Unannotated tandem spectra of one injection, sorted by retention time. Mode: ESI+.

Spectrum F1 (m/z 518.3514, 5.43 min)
86.095 [4.6]; 104.107 [18.3]; 124.999 [4.9]; 146.982 [36.7]; 184.074 [100.0]
185.078 [3.9]; 240.098 [3.8]; 257.249 [2.9]; 313.275 [48.7]; 314.278 [8.4]
337.277 [2.6]; 459.250 [18.7]; 460.255 [3.8]; 502.333 [3.3]

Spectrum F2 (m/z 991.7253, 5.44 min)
104.095 [2.7]; 184.074 [100.0]; 185.076 [5.0]; 459.250 [6.5]; 478.332 [3.2]
496.341 [45.2]; 497.343 [12.2]; 518.319 [10.4]; 519.324 [4.5]

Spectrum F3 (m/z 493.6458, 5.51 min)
104.108 [2.9]; 125.000 [2.9]; 165.091 [13.6]; 184.074 [100.0]; 185.078 [2.6]
196.061 [3.2]; 305.182 [2.9]; 313.273 [2.4]; 473.306 [2.1]; 474.334 [2.0]

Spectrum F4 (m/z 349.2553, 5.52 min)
91.053 [34.2]; 98.976 [100.0]; 99.042 [32.3]; 116.985 [24.8]; 120.077 [41.4]
133.103 [31.0]; 134.995 [52.8]; 158.995 [36.5]; 165.096 [32.3]; 281.150 [28.3]
289.212 [54.7]; 305.182 [67.4]; 306.187 [35.5]; 306.845 [24.1]; 324.203 [45.9]

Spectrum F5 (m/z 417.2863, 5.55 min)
71.916 [18.0]; 109.102 [26.7]; 110.065 [27.6]; 110.101 [18.0]; 113.060 [17.4]
126.028 [18.3]; 132.958 [17.0]; 156.078 [26.7]; 159.118 [27.6]; 161.128 [19.7]
173.133 [21.8]; 215.176 [24.5]; 239.158 [22.8]; 239.971 [27.2]; 314.249 [17.0]
315.229 [100.0]; 316.229 [27.6]; 339.221 [23.0]; 357.240 [40.2]; 365.204 [19.5]
398.315 [21.2]; 399.249 [27.0]

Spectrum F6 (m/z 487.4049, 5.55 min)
98.986 [13.9]; 100.048 [6.3]; 100.077 [6.3]; 133.103 [6.1]; 134.060 [7.4]
155.011 [12.1]; 173.021 [9.2]; 178.051 [10.6]; 179.010 [7.3]; 184.075 [23.8]
196.061 [20.2]; 205.118 [6.1]; 213.956 [5.9]; 280.298 [11.7]; 313.275 [100.0]
314.277 [43.9]; 315.281 [9.4]; 326.305 [7.3]; 356.298 [8.0]; 414.271 [5.9]
449.196 [7.1]; 472.311 [9.8]

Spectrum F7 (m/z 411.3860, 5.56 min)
95.048 [5.1]; 105.071 [8.8]; 121.062 [5.6]; 121.100 [8.1]; 129.102 [5.3]
147.118 [9.8]; 149.096 [100.0]; 150.099 [13.2]; 173.137 [6.2]; 174.101 [6.7]
175.115 [19.7]; 187.150 [5.5]; 189.125 [46.7]; 190.961 [11.8]; 192.955 [5.8]
193.121 [5.1]; 203.147 [8.8]; 219.115 [6.4]; 219.141 [9.5]; 228.979 [11.3]
246.992 [8.0]; 331.206 [5.5]

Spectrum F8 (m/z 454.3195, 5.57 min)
98.984 [2.4]; 155.011 [4.1]; 173.022 [2.2]; 239.237 [3.8]; 282.280 [19.5]
283.282 [4.1]; 313.274 [100.0]; 314.278 [20.1]; 315.279 [2.1]

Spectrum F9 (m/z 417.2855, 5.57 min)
109.100 [8.8]; 113.062 [6.8]; 124.074 [7.1]; 125.022 [9.1]; 206.935 [7.9]
213.957 [19.8]; 215.957 [10.0]; 217.961 [8.6]; 230.959 [5.9]; 245.955 [6.0]
254.105 [8.3]; 268.121 [5.9]; 268.956 [9.6]; 271.986 [13.8]; 273.229 [5.8]
296.155 [12.6]; 313.283 [7.8]; 315.230 [100.0]; 316.237 [12.1]; 324.143 [12.6]
339.231 [12.6]; 357.247 [13.5]

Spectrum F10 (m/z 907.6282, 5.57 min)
155.011 [2.1]; 198.049 [2.2]; 216.064 [6.3]; 282.276 [7.1]; 313.273 [100.0]
314.279 [18.4]; 315.282 [4.1]; 393.241 [9.3]; 394.248 [2.6]; 417.264 [3.8]
436.284 [24.2]; 437.283 [6.3]; 454.293 [68.7]; 455.298 [13.0]

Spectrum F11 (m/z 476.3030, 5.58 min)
120.966 [12.3]; 137.096 [5.7]; 145.999 [8.0]; 165.092 [88.5]; 166.094 [8.7]
177.004 [6.3]; 179.102 [4.7]; 195.003 [29.1]; 196.061 [6.0]; 205.126 [6.8]
313.275 [72.9]; 314.276 [14.2]; 315.272 [5.1]; 353.273 [9.9]; 381.322 [4.7]
415.220 [15.2]; 419.278 [5.2]; 431.190 [4.4]; 433.232 [100.0]; 434.238 [29.3]
435.231 [4.8]; 474.340 [4.3]

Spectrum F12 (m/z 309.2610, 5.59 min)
77.040 [9.1]; 79.055 [16.3]; 81.069 [27.6]; 91.053 [55.0]; 93.070 [50.4]
94.074 [6.3]; 95.085 [100.0]; 96.088 [7.8]; 97.066 [6.9]; 105.071 [32.8]
107.085 [49.3]; 108.091 [4.5]; 109.100 [46.7]; 110.104 [4.1]; 119.085 [13.1]
121.102 [26.3]; 123.117 [4.1]; 131.085 [5.4]; 133.100 [7.3]; 135.117 [13.9]
147.116 [6.3]; 149.135 [4.2]

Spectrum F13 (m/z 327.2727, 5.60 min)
79.053 [8.7]; 80.057 [5.0]; 81.069 [25.9]; 91.054 [47.8]; 93.069 [63.0]
95.085 [100.0]; 96.089 [6.4]; 97.065 [6.4]; 105.069 [32.2]; 107.085 [55.4]
108.089 [7.8]; 109.100 [45.6]; 110.104 [5.4]; 119.086 [13.6]; 121.100 [26.0]
122.104 [5.1]; 133.101 [16.5]; 135.043 [6.4]; 135.116 [17.9]; 147.117 [5.2]
149.132 [7.5]; 249.225 [5.5]

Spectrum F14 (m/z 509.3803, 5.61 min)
95.085 [16.5]; 98.975 [41.7]; 109.101 [24.2]; 116.986 [34.0]; 134.997 [20.9]
153.008 [27.2]; 158.997 [15.2]; 177.008 [32.7]; 183.104 [22.4]; 192.109 [49.2]
201.116 [17.8]; 265.151 [18.9]; 305.181 [34.1]; 307.159 [100.0]; 323.192 [49.5]
324.196 [16.3]; 325.170 [71.4]; 346.224 [19.4]; 347.189 [38.1]; 365.200 [72.8]
366.202 [16.9]; 425.221 [61.7]

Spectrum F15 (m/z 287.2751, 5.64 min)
81.067 [10.3]; 91.053 [17.6]; 93.068 [36.1]; 95.085 [100.0]; 96.089 [10.1]
104.107 [28.6]; 107.084 [30.2]; 109.101 [48.1]; 112.991 [17.5]; 121.101 [47.5]
125.001 [11.9]; 130.999 [10.4]; 135.116 [19.4]; 136.929 [11.0]; 149.011 [12.1]
154.940 [9.9]; 172.952 [10.3]; 180.964 [9.9]; 184.073 [65.0]; 190.964 [20.3]
216.980 [37.4]; 228.980 [23.5]

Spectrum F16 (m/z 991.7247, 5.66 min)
104.106 [9.0]; 184.073 [20.1]; 478.330 [5.3]; 496.339 [100.0]; 497.343 [24.7]
498.346 [3.9]

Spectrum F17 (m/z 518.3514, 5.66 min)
104.106 [30.1]; 146.981 [21.6]; 184.074 [3.9]; 313.274 [25.6]; 314.277 [4.8]
415.220 [3.2]; 459.248 [100.0]; 460.251 [21.0]; 461.254 [3.1]; 478.327 [2.4]

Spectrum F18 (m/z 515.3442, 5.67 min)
86.096 [2.3]; 104.106 [37.0]; 146.982 [19.5]; 184.075 [3.5]; 216.980 [4.1]
240.099 [2.6]; 313.275 [28.0]; 314.277 [2.0]; 415.223 [2.3]; 449.199 [2.1]
459.249 [100.0]; 460.251 [5.5]; 478.328 [8.0]; 479.337 [2.6]

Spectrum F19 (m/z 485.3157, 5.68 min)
98.984 [10.6]; 155.009 [11.8]; 173.022 [4.9]; 239.236 [3.8]; 257.249 [3.6]
313.273 [100.0]; 314.278 [21.6]; 315.280 [2.3]

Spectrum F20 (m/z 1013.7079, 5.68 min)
104.107 [42.7]; 184.075 [13.1]; 459.249 [48.0]; 460.249 [9.8]; 461.256 [2.2]
478.325 [3.1]; 496.339 [22.4]; 497.342 [8.1]; 510.353 [3.4]; 518.321 [100.0]
519.325 [26.4]; 520.332 [4.8]; 529.260 [2.1]; 926.523 [2.0]

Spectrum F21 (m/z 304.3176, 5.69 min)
91.054 [67.1]; 95.086 [6.5]; 105.069 [14.7]; 107.088 [3.8]; 119.086 [5.3]
121.099 [6.6]; 131.089 [5.4]; 133.100 [10.9]; 134.104 [4.0]; 145.100 [6.3]
147.118 [7.6]; 154.942 [3.1]; 159.110 [3.1]; 161.130 [4.8]; 172.952 [4.6]
173.130 [10.6]; 190.961 [6.8]; 210.963 [3.2]; 212.238 [100.0]; 213.240 [13.2]
229.194 [7.7]; 246.989 [3.6]

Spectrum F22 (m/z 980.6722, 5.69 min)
104.107 [26.4]; 184.074 [35.2]; 185.075 [2.6]; 459.249 [19.8]; 460.251 [4.0]
478.332 [5.5]; 479.329 [2.1]; 496.339 [100.0]; 497.342 [24.8]; 498.347 [5.7]
518.320 [56.8]; 519.325 [8.7]

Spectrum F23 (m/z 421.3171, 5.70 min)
108.044 [18.7]; 110.059 [27.6]; 122.063 [16.2]; 128.070 [31.1]; 146.085 [14.2]
150.092 [17.5]; 165.090 [43.4]; 178.123 [24.6]; 218.160 [14.7]; 328.262 [25.8]
329.262 [14.1]; 356.326 [19.1]; 383.338 [12.8]; 384.327 [100.0]; 385.325 [43.3]
385.359 [14.7]; 386.345 [32.9]; 401.218 [13.1]; 401.351 [58.0]; 402.353 [35.8]
403.369 [19.9]; 419.275 [37.1]

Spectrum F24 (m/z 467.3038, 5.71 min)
95.085 [6.7]; 98.986 [5.9]; 109.100 [4.6]; 121.097 [4.5]; 128.106 [4.0]
149.095 [100.0]; 150.100 [11.5]; 155.010 [28.5]; 156.018 [4.0]; 174.107 [9.4]
175.109 [17.5]; 176.115 [4.4]; 189.128 [97.3]; 189.160 [4.5]; 190.131 [23.1]
191.134 [5.1]; 196.060 [3.9]; 203.144 [18.8]; 204.143 [4.4]; 313.275 [18.5]
314.274 [4.0]; 411.366 [7.4]

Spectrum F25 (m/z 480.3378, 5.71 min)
95.087 [6.6]; 107.086 [7.3]; 121.099 [8.5]; 122.072 [5.2]; 135.114 [6.9]
137.097 [5.3]; 144.079 [9.5]; 165.092 [100.0]; 166.094 [14.2]; 168.115 [11.3]
184.075 [7.7]; 205.121 [12.7]; 214.122 [10.8]; 247.244 [8.4]; 248.249 [5.2]
254.113 [5.5]; 265.255 [9.4]; 266.256 [7.3]; 313.276 [7.9]; 339.254 [5.7]
339.289 [98.0]; 340.292 [23.5]

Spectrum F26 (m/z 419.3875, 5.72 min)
86.096 [8.9]; 108.044 [9.4]; 122.059 [11.1]; 123.119 [8.6]; 136.074 [7.6]
138.091 [9.7]; 150.091 [18.1]; 152.108 [9.8]; 161.130 [10.6]; 165.092 [11.5]
178.122 [12.3]; 190.124 [10.6]; 204.140 [7.8]; 220.170 [14.3]; 328.266 [29.2]
366.318 [8.3]; 383.341 [16.7]; 384.328 [100.0]; 385.327 [23.5]; 401.350 [86.6]
402.356 [22.1]; 417.259 [9.8]

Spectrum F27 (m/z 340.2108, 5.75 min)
84.083 [12.2]; 95.089 [10.8]; 103.052 [29.5]; 105.069 [21.8]; 109.099 [6.9]
112.075 [50.4]; 121.102 [15.8]; 131.050 [100.0]; 132.054 [22.4]; 133.100 [8.2]
135.043 [10.7]; 136.074 [7.9]; 138.091 [25.0]; 149.130 [6.9]; 150.091 [17.6]
151.100 [18.2]; 161.057 [41.0]; 161.130 [9.0]; 164.107 [58.0]; 178.124 [7.2]
179.084 [9.1]; 179.130 [31.2]

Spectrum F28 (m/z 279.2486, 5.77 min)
79.055 [12.9]; 81.069 [24.2]; 91.053 [12.3]; 93.069 [17.9]; 95.085 [100.0]
96.089 [8.3]; 105.069 [17.8]; 107.085 [28.4]; 109.100 [42.6]; 117.067 [7.5]
119.085 [10.8]; 121.100 [17.2]; 123.118 [5.4]; 125.000 [5.4]; 131.086 [28.2]
133.100 [7.4]; 135.081 [5.3]; 135.116 [13.6]; 145.102 [16.3]; 147.116 [5.7]
149.132 [14.1]; 173.132 [10.3]

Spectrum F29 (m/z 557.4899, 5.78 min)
105.069 [51.5]; 119.086 [84.7]; 131.084 [61.0]; 133.101 [50.0]; 145.100 [38.9]
147.115 [38.7]; 149.134 [38.7]; 161.132 [86.5]; 173.133 [37.8]; 175.147 [100.0]
187.147 [47.2]; 201.163 [56.7]; 205.196 [35.9]; 211.151 [35.4]; 231.216 [46.2]
303.233 [37.0]; 317.251 [54.6]; 331.261 [48.3]; 415.360 [37.0]; 459.349 [43.7]
521.432 [89.7]; 539.445 [78.3]

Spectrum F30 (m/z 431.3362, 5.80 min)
106.048 [54.1]; 107.085 [12.2]; 116.033 [20.1]; 121.102 [16.4]; 135.116 [19.1]
145.060 [100.0]; 145.100 [17.5]; 147.120 [12.9]; 161.130 [11.3]; 163.071 [11.5]
184.072 [29.4]; 189.129 [11.4]; 199.150 [14.0]; 240.099 [23.2]; 251.237 [23.1]
280.265 [27.9]; 281.267 [12.1]; 295.153 [21.0]; 331.223 [51.3]; 339.228 [28.9]
355.223 [24.0]; 373.237 [25.7]

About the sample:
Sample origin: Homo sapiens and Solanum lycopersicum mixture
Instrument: maXis
Serum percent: 25
Material: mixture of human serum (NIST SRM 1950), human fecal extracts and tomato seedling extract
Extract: 70/30 methanol/water, SPE Oasis HLB
Title: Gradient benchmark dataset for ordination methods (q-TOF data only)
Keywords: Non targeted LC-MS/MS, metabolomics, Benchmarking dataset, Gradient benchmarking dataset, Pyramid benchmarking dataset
